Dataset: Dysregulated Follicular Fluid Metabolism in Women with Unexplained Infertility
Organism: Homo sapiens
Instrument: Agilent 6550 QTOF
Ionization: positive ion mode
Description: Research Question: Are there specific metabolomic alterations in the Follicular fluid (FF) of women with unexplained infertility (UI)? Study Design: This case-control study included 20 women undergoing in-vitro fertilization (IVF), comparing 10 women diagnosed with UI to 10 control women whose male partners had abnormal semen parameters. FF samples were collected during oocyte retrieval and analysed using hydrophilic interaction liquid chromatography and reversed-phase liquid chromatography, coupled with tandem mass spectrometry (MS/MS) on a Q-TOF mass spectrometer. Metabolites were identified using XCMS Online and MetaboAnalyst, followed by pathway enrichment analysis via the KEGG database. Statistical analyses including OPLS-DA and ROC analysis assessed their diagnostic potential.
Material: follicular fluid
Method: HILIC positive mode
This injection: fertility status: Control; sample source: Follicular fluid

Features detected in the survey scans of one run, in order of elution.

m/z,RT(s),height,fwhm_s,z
213.1338,1336,1.4e3,128,-
431.1910,1336,1.2e3,99,-
404.1483,1336,1.1e3,50,-
157.0948,1336,9.8e2,41,-
468.2448,1340,1.7e3,24,-
443.1320,1340,1.5e3,26,-
362.2337,1340,1.2e3,36,-
380.2535,1340,1.2e3,20,-
153.1366,1340,1.1e3,59,-
155.1163,1340,1.0e3,30,-
601.4662,1340,9.3e2,41,-
385.1748,1346,5.4e3,34,-
487.0755,1346,3.4e3,30,-
445.0908,1346,3.3e3,30,-
583.2291,1346,3.2e3,30,-
401.1496,1346,2.4e3,26,-
503.0490,1346,1.9e3,26,-
505.0450,1346,1.8e3,20,-
545.0327,1346,1.7e3,24,-
403.1047,1346,1.5e3,20,-
546.3963,1346,1.0e3,30,-
280.1901,1346,1.0e3,40,-
415.1014,1351,8.8e3,30,1
569.2137,1351,4.2e3,24,-
359.1026,1351,3.9e3,30,-
473.0598,1351,3.9e3,30,-
431.0754,1351,3.7e3,30,-
475.0573,1351,2.9e3,30,-
489.0721,1351,2.8e3,24,-
489.0333,1351,2.1e3,24,-
547.0299,1351,2.1e3,20,-
531.0175,1351,2.0e3,20,-
533.0152,1351,1.9e3,20,-
389.0907,1351,1.8e3,20,-
491.0305,1351,1.7e3,24,-
401.0863,1356,3.6e3,35,-
459.0442,1356,1.9e3,20,-
